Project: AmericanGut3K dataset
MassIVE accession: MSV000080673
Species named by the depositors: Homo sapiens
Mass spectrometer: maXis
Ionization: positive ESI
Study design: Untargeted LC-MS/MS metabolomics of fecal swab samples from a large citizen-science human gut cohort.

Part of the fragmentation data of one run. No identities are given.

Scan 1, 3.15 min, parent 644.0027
130.049 <5%>
134.924 <4%>
255.124 <5%>
284.056 <7%>
287.947 <5%>
300.808 <6%>
310.971 <5%>
349.106 <5%>
376.220 <5%>
481.993 <5%>
506.964 <4%>
602.030 <12%>
622.282 <6%>
640.916 <5%>
641.012 <21%>
641.489 <4%>
641.966 <5%>
644.012 <100%>

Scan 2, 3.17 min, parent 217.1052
102.970 <4%>
134.068 <6%>
161.067 <9%>
177.090 <4%>
179.083 <6%>
187.012 <7%>
198.183 <5%>
207.056 <6%>
211.010 <5%>
217.105 <100%>

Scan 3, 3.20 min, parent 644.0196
149.095 <27%>
195.057 <25%>
249.125 <31%>
288.884 <30%>
296.934 <29%>
304.987 <26%>
330.959 <29%>
374.921 <25%>
459.984 <28%>
494.913 <28%>
515.784 <25%>
541.991 <32%>
552.253 <25%>
573.009 <32%>
573.980 <25%>
580.805 <26%>
641.005 <100%>
641.492 <37%>

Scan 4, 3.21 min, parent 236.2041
107.084 <20%>
120.055 <25%>
133.099 <100%>
134.103 <35%>
135.123 <27%>
138.132 <33%>
147.120 <69%>
148.120 <21%>
151.135 <22%>
159.119 <53%>
164.147 <25%>
181.037 <25%>
191.922 <22%>
192.021 <24%>
216.189 <31%>
217.122 <26%>
220.090 <22%>
233.956 <24%>

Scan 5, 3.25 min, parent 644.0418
110.072 <43%>
230.995 <38%>
267.003 <43%>
290.943 <60%>
290.992 <46%>
331.002 <56%>
332.834 <43%>
377.078 <40%>
465.059 <44%>
522.725 <54%>
532.989 <47%>
542.010 <51%>
584.006 <47%>
602.033 <84%>
621.469 <54%>
627.952 <49%>
629.666 <50%>
640.997 <100%>

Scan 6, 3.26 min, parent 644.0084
135.006 <8%>
148.900 <6%>
227.933 <8%>
237.091 <6%>
254.855 <7%>
302.040 <6%>
356.985 <7%>
375.965 <7%>
391.139 <6%>
421.020 <10%>
511.007 <6%>
517.996 <9%>
566.138 <8%>
602.024 <9%>
623.406 <6%>
641.013 <11%>
642.012 <6%>
644.010 <100%>

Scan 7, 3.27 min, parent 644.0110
155.113 <6%>
247.082 <7%>
264.064 <6%>
267.010 <6%>
311.956 <6%>
441.202 <7%>
456.969 <8%>
465.227 <6%>
493.217 <7%>
548.048 <9%>
560.660 <7%>
577.377 <9%>
602.034 <10%>
607.093 <7%>
631.354 <8%>
641.004 <18%>
641.209 <7%>
644.010 <100%>

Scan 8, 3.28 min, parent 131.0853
86.097 <33%>
90.947 <3%>
91.055 <6%>
105.046 <3%>
107.944 <4%>
108.958 <5%>
109.017 <7%>
113.962 <3%>
115.057 <13%>
116.061 <15%>
131.086 <100%>

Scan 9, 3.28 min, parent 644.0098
206.972 <5%>
246.922 <4%>
282.991 <4%>
371.968 <5%>
378.959 <4%>
379.023 <5%>
561.797 <5%>
570.037 <4%>
578.073 <5%>
582.613 <5%>
602.023 <9%>
603.193 <5%>
622.067 <4%>
627.203 <4%>
640.621 <4%>
641.002 <14%>
642.328 <6%>
644.013 <100%>

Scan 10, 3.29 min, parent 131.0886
86.097 <44%>
102.093 <4%>
116.061 <5%>
122.020 <10%>
128.061 <5%>
128.981 <6%>
129.067 <10%>
131.087 <100%>

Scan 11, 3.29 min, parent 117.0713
94.941 <17%>
105.004 <41%>
117.069 <100%>

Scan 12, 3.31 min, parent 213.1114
81.067 <9%>
84.960 <8%>
97.061 <14%>
99.081 <9%>
109.104 <10%>
117.060 <13%>
121.104 <8%>
123.119 <10%>
125.091 <12%>
125.986 <9%>
133.089 <13%>
153.057 <11%>
183.077 <10%>
194.143 <10%>
194.938 <9%>
195.120 <23%>
210.029 <9%>
213.110 <100%>

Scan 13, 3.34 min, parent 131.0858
86.097 <31%>
91.056 <11%>
92.060 <5%>
115.054 <4%>
116.061 <8%>
117.063 <4%>
122.009 <6%>
129.068 <3%>
131.086 <100%>

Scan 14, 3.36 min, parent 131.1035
86.094 <90%>
91.055 <39%>
99.005 <30%>
116.060 <100%>
122.018 <41%>

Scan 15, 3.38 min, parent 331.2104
83.088 <8%>
134.092 <5%>
135.117 <6%>
139.002 <6%>
152.983 <6%>
171.013 <12%>
178.091 <8%>
240.913 <6%>
247.036 <6%>
257.156 <5%>
265.078 <13%>
267.067 <7%>
280.130 <5%>
283.897 <7%>
313.202 <6%>
329.233 <15%>
329.321 <5%>
331.210 <100%>

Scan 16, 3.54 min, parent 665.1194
249.048 <5%>
290.062 <5%>
311.082 <7%>
333.063 <10%>
334.065 <8%>
349.029 <8%>
350.040 <7%>
355.046 <100%>
356.044 <21%>
357.054 <7%>
385.046 <17%>
495.200 <5%>
601.575 <8%>
603.021 <5%>
613.026 <6%>
645.113 <8%>
647.146 <8%>
665.124 <13%>

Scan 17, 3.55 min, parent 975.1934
311.081 <5%>
333.062 <9%>
355.045 <100%>
356.048 <14%>
357.044 <4%>
385.051 <3%>
665.123 <10%>

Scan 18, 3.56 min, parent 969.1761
311.086 <5%>
333.061 <18%>
349.024 <4%>
350.035 <3%>
355.045 <49%>
367.035 <13%>
370.028 <4%>
385.048 <50%>
386.050 <8%>
388.040 <5%>
389.036 <5%>
585.040 <3%>
659.101 <100%>
659.591 <5%>
660.107 <26%>
661.101 <14%>
681.081 <5%>
769.062 <3%>

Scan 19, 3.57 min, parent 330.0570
108.044 <15%>
127.047 <18%>
156.076 <28%>
157.048 <8%>
165.089 <9%>
171.014 <22%>
173.057 <12%>
177.051 <9%>
195.971 <8%>
230.049 <19%>
248.054 <15%>
256.174 <10%>
270.044 <8%>
270.738 <14%>
281.077 <11%>
286.976 <10%>
311.085 <31%>
330.056 <100%>

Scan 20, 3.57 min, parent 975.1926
333.061 <15%>
355.045 <100%>
356.048 <18%>
357.047 <3%>
659.102 <4%>
665.124 <6%>
666.120 <4%>
667.117 <3%>

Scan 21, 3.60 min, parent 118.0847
103.059 <6%>
118.086 <100%>

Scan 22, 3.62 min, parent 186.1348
75.025 <22%>
79.027 <7%>
93.030 <7%>
95.018 <11%>
97.033 <10%>
125.095 <8%>
127.092 <23%>
139.994 <7%>
145.106 <28%>
151.119 <10%>
152.062 <7%>
163.114 <100%>
169.076 <8%>
169.107 <11%>
177.976 <9%>
181.126 <65%>
181.894 <7%>
181.959 <9%>

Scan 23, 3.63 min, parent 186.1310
75.023 <17%>
79.019 <11%>
84.043 <9%>
93.037 <7%>
97.065 <6%>
107.054 <18%>
109.100 <7%>
114.970 <8%>
117.980 <6%>
121.959 <6%>
127.095 <23%>
131.088 <7%>
145.106 <13%>
163.115 <100%>
164.110 <9%>
175.091 <7%>
181.124 <35%>
186.130 <38%>

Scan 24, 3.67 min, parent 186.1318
75.024 <6%>
89.042 <8%>
95.016 <8%>
103.058 <6%>
107.046 <6%>
118.939 <7%>
119.972 <7%>
127.089 <7%>
129.087 <8%>
131.087 <8%>
145.094 <8%>
145.110 <12%>
157.099 <18%>
163.085 <9%>
163.117 <100%>
164.117 <15%>
181.124 <53%>
186.131 <31%>

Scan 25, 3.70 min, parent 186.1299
75.026 <19%>
76.029 <6%>
77.005 <9%>
79.022 <12%>
94.034 <5%>
95.082 <5%>
109.099 <5%>
127.092 <18%>
145.104 <36%>
145.989 <6%>
146.106 <7%>
157.097 <7%>
159.078 <5%>
163.114 <100%>
164.119 <7%>
181.126 <45%>
182.006 <5%>
186.132 <19%>

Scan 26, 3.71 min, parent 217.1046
116.039 <4%>
128.065 <5%>
129.072 <7%>
171.071 <4%>
174.188 <5%>
184.960 <4%>
187.002 <5%>
192.095 <5%>
199.130 <5%>
206.038 <7%>
211.009 <8%>
212.952 <16%>
217.104 <100%>

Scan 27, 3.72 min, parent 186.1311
75.026 <8%>
89.036 <6%>
91.059 <4%>
93.039 <6%>
111.062 <5%>
126.092 <5%>
127.092 <7%>
143.052 <5%>
145.104 <17%>
147.082 <4%>
163.113 <100%>
163.937 <5%>
164.121 <10%>
165.006 <5%>
165.115 <4%>
181.126 <55%>
182.123 <7%>
186.128 <12%>

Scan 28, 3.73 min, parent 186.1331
75.024 <10%>
76.026 <6%>
77.009 <9%>
79.016 <10%>
89.034 <5%>
93.036 <12%>
127.093 <9%>
128.996 <7%>
145.109 <12%>
147.056 <9%>
157.089 <6%>
159.115 <10%>
163.056 <8%>
163.115 <100%>
164.114 <8%>
171.032 <5%>
181.127 <46%>
186.134 <31%>

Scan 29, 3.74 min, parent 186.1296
75.026 <26%>
83.085 <6%>
85.065 <7%>
93.037 <8%>
97.044 <5%>
107.051 <9%>
127.094 <14%>
128.097 <7%>
142.075 <5%>
145.106 <23%>
163.116 <100%>
163.934 <5%>
164.111 <7%>
181.125 <58%>
182.126 <5%>
183.122 <5%>
184.082 <6%>
186.129 <18%>

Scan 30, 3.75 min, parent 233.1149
97.059 <9%>
127.078 <7%>
129.063 <6%>
130.072 <7%>
149.135 <6%>
157.122 <6%>
172.950 <7%>
189.232 <9%>
200.099 <7%>
204.074 <9%>
209.949 <7%>
216.178 <8%>
217.079 <5%>
233.115 <100%>

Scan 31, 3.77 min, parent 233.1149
123.121 <9%>
135.082 <4%>
148.999 <5%>
149.093 <6%>
159.122 <13%>
161.084 <8%>
173.061 <7%>
175.109 <4%>
210.974 <6%>
212.956 <7%>
217.077 <8%>
218.111 <7%>
220.150 <7%>
223.047 <9%>
223.093 <8%>
233.115 <100%>

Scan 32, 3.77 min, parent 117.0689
76.925 <3%>
91.052 <4%>
115.054 <39%>
117.069 <100%>

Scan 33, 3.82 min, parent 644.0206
215.061 <60%>
291.120 <67%>
300.916 <63%>
327.010 <60%>
346.718 <100%>
396.966 <58%>
445.911 <65%>
507.132 <63%>
540.081 <65%>
542.013 <60%>
542.539 <58%>
553.078 <58%>
554.020 <56%>
563.918 <79%>
595.956 <60%>
601.944 <98%>
641.511 <84%>
641.992 <72%>

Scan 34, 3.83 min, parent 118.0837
91.054 <8%>
115.053 <4%>
118.087 <100%>

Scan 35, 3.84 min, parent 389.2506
82.944 <2%>
84.077 <3%>
147.068 <3%>
153.109 <2%>
154.907 <3%>
203.003 <3%>
207.951 <3%>
252.896 <3%>
295.905 <3%>
313.936 <3%>
320.051 <3%>
348.990 <3%>
351.015 <3%>
353.960 <3%>
360.015 <3%>
366.881 <3%>
387.239 <7%>
389.253 <100%>

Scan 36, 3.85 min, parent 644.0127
253.974 <6%>
255.101 <6%>
285.097 <6%>
323.103 <7%>
335.056 <9%>
375.202 <5%>
389.969 <5%>
415.111 <6%>
441.094 <10%>
488.983 <7%>
494.523 <6%>
603.101 <11%>
605.034 <6%>
617.075 <6%>
620.995 <6%>
629.020 <7%>
637.990 <7%>
644.009 <100%>

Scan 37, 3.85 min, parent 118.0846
76.927 <4%>
91.052 <6%>
104.142 <5%>
115.052 <17%>
118.086 <100%>

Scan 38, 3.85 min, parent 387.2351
97.063 <15%>
143.014 <11%>
160.069 <15%>
219.012 <12%>
248.079 <9%>
279.129 <9%>
344.050 <12%>
344.913 <9%>
348.983 <9%>
353.045 <9%>
363.043 <9%>
367.198 <11%>
370.269 <12%>
371.235 <12%>
377.003 <11%>
385.086 <8%>
385.173 <10%>
387.233 <100%>

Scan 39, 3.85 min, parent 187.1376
75.025 <5%>
94.038 <9%>
95.012 <8%>
97.034 <6%>
111.073 <6%>
129.034 <6%>
129.100 <6%>
141.141 <6%>
145.105 <26%>
156.942 <5%>
157.127 <8%>
161.102 <13%>
163.116 <100%>
163.910 <6%>
164.117 <10%>
165.110 <8%>
181.093 <5%>
181.127 <30%>

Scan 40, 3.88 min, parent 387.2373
137.127 <7%>
186.009 <7%>
197.857 <10%>
207.140 <7%>
211.132 <9%>
239.151 <8%>
248.978 <8%>
256.100 <7%>
269.155 <8%>
293.209 <7%>
311.231 <7%>
316.856 <8%>
316.932 <6%>
324.145 <7%>
356.084 <13%>
364.869 <7%>
370.855 <10%>
387.236 <100%>

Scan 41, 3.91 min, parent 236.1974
79.054 <47%>
106.076 <44%>
110.097 <33%>
117.071 <34%>
119.084 <36%>
134.105 <100%>
149.119 <37%>
150.125 <52%>
162.130 <75%>
165.112 <52%>
170.957 <41%>
177.129 <37%>
191.039 <36%>
194.089 <34%>
213.046 <44%>
217.105 <44%>
219.113 <42%>
223.098 <55%>

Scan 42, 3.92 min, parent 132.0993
86.025 <5%>
86.095 <100%>
87.095 <7%>
105.069 <8%>
122.019 <12%>
126.998 <6%>
132.101 <28%>

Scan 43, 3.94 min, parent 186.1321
75.026 <12%>
77.041 <4%>
79.023 <6%>
107.051 <3%>
123.113 <3%>
127.093 <22%>
128.090 <4%>
145.106 <25%>
146.101 <4%>
147.002 <9%>
162.031 <3%>
163.116 <100%>
164.121 <14%>
165.109 <4%>
175.082 <3%>
181.127 <29%>
182.128 <13%>
186.131 <28%>

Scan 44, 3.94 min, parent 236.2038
91.052 <9%>
110.095 <5%>
119.048 <5%>
133.102 <10%>
137.121 <5%>
147.115 <5%>
148.122 <4%>
150.127 <17%>
163.118 <5%>
165.066 <4%>
179.073 <5%>
195.037 <5%>
195.120 <3%>
201.163 <5%>
202.165 <4%>
236.202 <100%>

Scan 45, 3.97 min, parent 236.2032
99.982 <3%>
105.073 <7%>
107.084 <3%>
109.099 <3%>
120.080 <3%>
134.101 <3%>
146.089 <4%>
147.118 <3%>
149.099 <4%>
150.973 <3%>
158.107 <3%>
175.144 <3%>
177.127 <5%>
178.065 <3%>
205.984 <3%>
219.171 <8%>
221.195 <4%>
236.202 <100%>

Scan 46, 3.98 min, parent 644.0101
102.043 <8%>
202.971 <11%>
232.992 <9%>
263.955 <8%>
328.004 <10%>
365.077 <9%>
367.998 <10%>
374.966 <10%>
440.498 <10%>
445.028 <9%>
465.946 <8%>
471.948 <9%>
550.724 <8%>
596.865 <8%>
602.012 <9%>
622.028 <9%>
640.971 <8%>
644.010 <100%>

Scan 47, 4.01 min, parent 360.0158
117.071 <59%>
137.033 <72%>
151.983 <61%>
157.100 <52%>
163.072 <43%>
177.009 <57%>
179.973 <39%>
223.109 <43%>
247.935 <41%>
266.978 <76%>
275.117 <46%>
278.167 <100%>
296.121 <65%>
298.910 <56%>
310.945 <48%>
339.262 <78%>
355.228 <46%>
358.258 <39%>

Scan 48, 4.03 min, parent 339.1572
79.019 <7%>
87.044 <10%>
117.070 <10%>
159.115 <12%>
162.053 <8%>
169.002 <8%>
176.894 <9%>
188.005 <14%>
194.997 <9%>
201.006 <12%>
221.166 <11%>
226.976 <9%>
228.094 <8%>
264.963 <7%>
279.110 <9%>
314.141 <9%>
335.241 <8%>
339.152 <100%>

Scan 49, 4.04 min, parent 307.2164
121.008 <14%>
122.013 <12%>
137.009 <11%>
153.006 <13%>
154.002 <12%>
155.024 <25%>
162.010 <12%>
171.014 <73%>
172.013 <13%>
172.024 <15%>
191.961 <10%>
204.152 <12%>
223.119 <29%>
233.017 <16%>
239.076 <10%>
239.117 <23%>
271.891 <11%>
307.213 <100%>

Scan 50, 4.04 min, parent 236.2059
111.078 <38%>
113.061 <45%>
118.073 <39%>
121.103 <52%>
125.091 <34%>
133.102 <100%>
145.111 <56%>
147.117 <63%>
150.126 <75%>
155.070 <37%>
161.131 <38%>
169.909 <52%>
193.163 <41%>
218.190 <41%>
219.174 <59%>
231.099 <54%>
234.092 <41%>
234.167 <45%>

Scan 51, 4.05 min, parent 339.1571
117.053 <8%>
117.997 <6%>
164.930 <9%>
165.089 <5%>
167.023 <6%>
167.058 <9%>
177.041 <6%>
186.195 <6%>
193.164 <8%>
207.046 <6%>
225.142 <8%>
239.062 <7%>
258.022 <9%>
293.885 <6%>
294.104 <8%>
299.069 <7%>
301.023 <8%>
339.155 <100%>

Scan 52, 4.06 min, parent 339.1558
117.067 <6%>
123.031 <6%>
140.068 <6%>
169.002 <7%>
169.030 <6%>
183.030 <8%>
187.151 <7%>
221.054 <6%>
243.934 <6%>
257.868 <6%>
261.124 <5%>
267.103 <5%>
303.153 <6%>
326.200 <6%>
326.915 <6%>
334.776 <7%>
337.265 <7%>
339.160 <100%>

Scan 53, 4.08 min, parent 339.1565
109.103 <8%>
149.939 <7%>
166.113 <8%>
169.103 <15%>
196.975 <10%>
199.070 <8%>
200.965 <6%>
201.019 <9%>
210.136 <9%>
224.083 <8%>
243.034 <7%>
269.098 <8%>
278.912 <6%>
279.180 <7%>
317.050 <8%>
331.205 <10%>
334.948 <8%>
339.156 <100%>

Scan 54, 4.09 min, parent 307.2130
121.013 <40%>
137.007 <11%>
153.005 <6%>
155.022 <15%>
171.013 <67%>
187.153 <11%>
197.158 <7%>
208.117 <6%>
217.996 <5%>
223.117 <41%>
225.115 <9%>
239.119 <9%>
247.054 <13%>
266.067 <11%>
267.155 <7%>
289.210 <7%>
305.170 <6%>
307.211 <100%>

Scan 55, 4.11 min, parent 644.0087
136.073 <9%>
154.084 <9%>
245.006 <13%>
269.774 <9%>
321.839 <11%>
348.706 <8%>
369.058 <13%>
411.947 <8%>
468.984 <11%>
483.577 <10%>
484.017 <10%>
551.339 <9%>
561.999 <9%>
586.116 <9%>
604.057 <9%>
604.911 <10%>
640.984 <14%>
644.004 <100%>

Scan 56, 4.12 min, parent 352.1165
117.066 <9%>
150.893 <8%>
195.051 <7%>
221.119 <8%>
227.205 <10%>
254.879 <8%>
275.087 <7%>
280.122 <7%>
288.928 <7%>
291.938 <7%>
307.247 <10%>
312.121 <10%>
314.159 <8%>
328.917 <6%>
331.079 <7%>
334.089 <11%>
339.008 <9%>
352.114 <100%>

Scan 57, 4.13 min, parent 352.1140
166.916 <12%>
179.106 <9%>
188.110 <9%>
207.017 <8%>
211.012 <7%>
224.941 <9%>
265.017 <8%>
273.150 <9%>
274.040 <7%>
298.862 <11%>
303.185 <9%>
326.353 <7%>
334.116 <12%>
335.105 <10%>
338.998 <8%>
347.125 <7%>
349.012 <7%>
352.112 <100%>

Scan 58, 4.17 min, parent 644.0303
133.081 <52%>
283.017 <48%>
316.942 <46%>
345.049 <48%>
379.196 <52%>
383.801 <58%>
397.167 <54%>
409.885 <50%>
439.011 <50%>
509.092 <63%>
535.126 <46%>
565.109 <63%>
568.890 <48%>
584.190 <50%>
602.023 <50%>
640.990 <48%>
641.448 <79%>
641.534 <100%>

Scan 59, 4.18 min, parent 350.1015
151.090 <6%>
193.144 <10%>
194.839 <7%>
195.130 <9%>
214.981 <9%>
227.196 <6%>
251.126 <7%>
259.137 <9%>
264.050 <12%>
267.968 <7%>
270.913 <8%>
271.932 <8%>
302.176 <9%>
310.008 <12%>
316.094 <7%>
339.009 <7%>
341.112 <9%>
350.104 <100%>

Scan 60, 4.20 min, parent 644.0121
100.998 <4%>
249.898 <5%>
266.870 <4%>
309.144 <5%>
339.120 <5%>
352.118 <6%>
371.953 <5%>
419.814 <6%>
443.085 <5%>
526.022 <5%>
528.323 <5%>
552.063 <4%>
594.972 <4%>
608.023 <5%>
622.033 <4%>
640.900 <4%>
640.994 <10%>
644.006 <100%>

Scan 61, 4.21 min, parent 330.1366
123.114 <9%>
127.039 <9%>
129.047 <9%>
160.087 <10%>
200.109 <8%>
205.118 <11%>
207.173 <8%>
228.103 <8%>
257.100 <9%>
263.076 <10%>
263.945 <9%>
265.078 <9%>
268.844 <10%>
284.092 <100%>
285.094 <37%>
302.105 <14%>
303.158 <9%>
311.141 <18%>

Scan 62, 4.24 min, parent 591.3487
117.071 <6%>
179.088 <3%>
192.096 <3%>
233.131 <14%>
234.134 <3%>
278.190 <100%>
279.192 <19%>
280.197 <5%>

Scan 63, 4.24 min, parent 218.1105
92.056 <8%>
137.133 <5%>
140.997 <4%>
141.990 <5%>
154.942 <8%>
155.036 <9%>
163.067 <6%>
164.149 <6%>
176.974 <9%>
188.925 <6%>
191.818 <7%>
200.166 <10%>
201.074 <6%>
202.079 <16%>
203.087 <12%>
204.092 <10%>
214.925 <5%>
218.108 <100%>

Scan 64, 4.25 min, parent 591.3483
191.089 <6%>
205.102 <3%>
233.135 <12%>
278.191 <100%>
279.195 <25%>

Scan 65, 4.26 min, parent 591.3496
117.070 <4%>
191.087 <8%>
218.109 <5%>
233.134 <17%>
278.191 <100%>
279.194 <28%>

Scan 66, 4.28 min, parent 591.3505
191.084 <4%>
205.103 <4%>
233.134 <12%>
278.190 <100%>
279.192 <19%>

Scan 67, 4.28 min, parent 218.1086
130.094 <8%>
140.983 <10%>
141.072 <5%>
163.098 <7%>
168.055 <5%>
178.992 <8%>
202.073 <9%>
202.094 <9%>
203.084 <47%>
204.087 <6%>
215.086 <23%>
218.108 <100%>

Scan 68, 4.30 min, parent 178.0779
114.975 <5%>
116.999 <4%>
118.073 <3%>
119.052 <4%>
122.015 <6%>
131.001 <3%>
132.105 <3%>
133.956 <4%>
175.049 <2%>
175.963 <3%>
176.061 <3%>
178.078 <100%>

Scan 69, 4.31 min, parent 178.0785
91.056 <3%>
119.004 <2%>
119.049 <7%>
119.084 <4%>
143.038 <4%>
146.961 <3%>
152.815 <2%>
155.973 <2%>
176.070 <4%>
178.077 <100%>

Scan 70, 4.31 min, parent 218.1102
79.053 <7%>
141.070 <5%>
162.091 <4%>
163.111 <3%>
172.950 <6%>
185.891 <9%>
191.084 <4%>
202.048 <9%>
202.079 <36%>
203.082 <28%>
205.068 <7%>
205.108 <4%>
215.087 <8%>
216.098 <5%>
218.110 <100%>

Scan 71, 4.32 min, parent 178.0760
119.046 <7%>
119.083 <4%>
132.101 <3%>
137.926 <4%>
152.063 <4%>
153.058 <5%>
153.990 <5%>
159.121 <5%>
176.072 <5%>
178.078 <100%>

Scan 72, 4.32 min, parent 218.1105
98.065 <5%>
151.936 <5%>
158.997 <5%>
160.910 <8%>
172.948 <8%>
173.077 <5%>
177.009 <15%>
200.064 <9%>
202.081 <19%>
203.049 <7%>
203.086 <27%>
204.067 <9%>
213.972 <9%>
215.094 <10%>
218.108 <100%>

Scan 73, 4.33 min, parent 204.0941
105.046 <6%>
111.116 <5%>
116.003 <6%>
129.074 <6%>
134.103 <5%>
143.059 <6%>
143.087 <6%>
144.136 <8%>
174.070 <8%>
180.985 <13%>
181.104 <7%>
188.072 <8%>
190.079 <7%>
191.088 <6%>
194.112 <12%>
200.954 <9%>
202.078 <29%>
204.094 <100%>

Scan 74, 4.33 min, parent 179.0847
84.954 <4%>
97.991 <4%>
101.000 <3%>
108.056 <4%>
119.047 <6%>
121.103 <3%>
133.067 <2%>
147.036 <4%>
150.009 <3%>
155.975 <3%>
162.131 <5%>
176.060 <12%>
177.072 <6%>
179.085 <100%>
